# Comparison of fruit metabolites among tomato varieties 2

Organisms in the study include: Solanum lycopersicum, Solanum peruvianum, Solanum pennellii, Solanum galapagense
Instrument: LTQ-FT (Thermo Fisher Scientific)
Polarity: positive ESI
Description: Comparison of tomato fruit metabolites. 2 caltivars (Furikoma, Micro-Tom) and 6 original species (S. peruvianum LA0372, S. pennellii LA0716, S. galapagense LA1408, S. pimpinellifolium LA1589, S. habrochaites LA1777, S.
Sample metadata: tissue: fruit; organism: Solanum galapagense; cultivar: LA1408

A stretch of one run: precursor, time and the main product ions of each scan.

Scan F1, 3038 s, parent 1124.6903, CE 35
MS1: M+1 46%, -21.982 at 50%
995.599 6
1038.712 3
1065.817 18
1066.652 100
1067.594 4
1096.622 3
1106.060 8
1106.665 21

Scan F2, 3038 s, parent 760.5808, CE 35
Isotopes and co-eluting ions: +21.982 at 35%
455.107 24
480.409 46
496.522 27
497.435 96
498.343 35
504.577 41
543.430 25
547.113 29
576.850 31
580.364 30
618.549 23
619.613 100
717.117 36
742.263 58

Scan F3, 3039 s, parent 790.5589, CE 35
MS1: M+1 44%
478.481 33
502.439 70
503.315 21
504.508 33
521.226 24
591.030 23
649.671 16
662.157 29
662.900 15
690.158 22
690.783 15
756.432 15
772.460 100
773.255 56

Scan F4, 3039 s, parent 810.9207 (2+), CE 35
666.061 15
680.064 48
681.056 7
722.592 15
736.546 100
737.398 11
787.784 11
788.515 11
793.139 5
1065.438 8
1164.486 16
1165.559 10
1221.422 6
1222.476 6

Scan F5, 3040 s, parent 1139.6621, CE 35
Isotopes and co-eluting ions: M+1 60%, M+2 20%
1010.445 4
1053.541 3
1081.587 100
1121.531 41

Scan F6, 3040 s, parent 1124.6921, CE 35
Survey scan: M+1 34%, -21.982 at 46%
994.601 5
995.591 8
1038.636 4
1065.638 69
1066.616 100
1096.574 4
1105.695 19
1106.625 25

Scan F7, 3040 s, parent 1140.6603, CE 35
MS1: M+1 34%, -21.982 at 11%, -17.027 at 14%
1010.557 3
1011.629 5
1054.684 3
1081.605 81
1082.576 100
1112.594 3
1121.604 31
1122.561 39

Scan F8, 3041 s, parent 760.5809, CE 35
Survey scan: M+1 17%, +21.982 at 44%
264.963 58
281.073 30
462.037 27
471.388 28
480.307 44
497.481 37
498.418 38
502.503 34
503.321 55
504.406 60
547.174 31
619.420 100
634.123 30
743.142 24

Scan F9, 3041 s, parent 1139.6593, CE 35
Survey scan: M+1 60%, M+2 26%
1010.540 3
1081.603 100
1082.580 4
1121.583 40

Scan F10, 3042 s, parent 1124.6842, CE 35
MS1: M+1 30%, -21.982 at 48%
995.682 6
1038.729 4
1065.813 28
1066.646 100
1067.602 3
1096.703 3
1105.727 5
1106.591 24

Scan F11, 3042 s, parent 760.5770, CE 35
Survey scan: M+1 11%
479.473 36
480.342 45
496.723 38
497.400 34
498.297 53
502.582 100
503.369 54
547.164 57
618.911 74
619.539 35
647.508 46
686.634 38
736.550 58
742.823 54

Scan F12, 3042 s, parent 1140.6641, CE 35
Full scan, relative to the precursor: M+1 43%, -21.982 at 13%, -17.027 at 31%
1011.575 3
1081.589 39
1082.574 100
1112.661 3
1121.799 18
1122.592 37
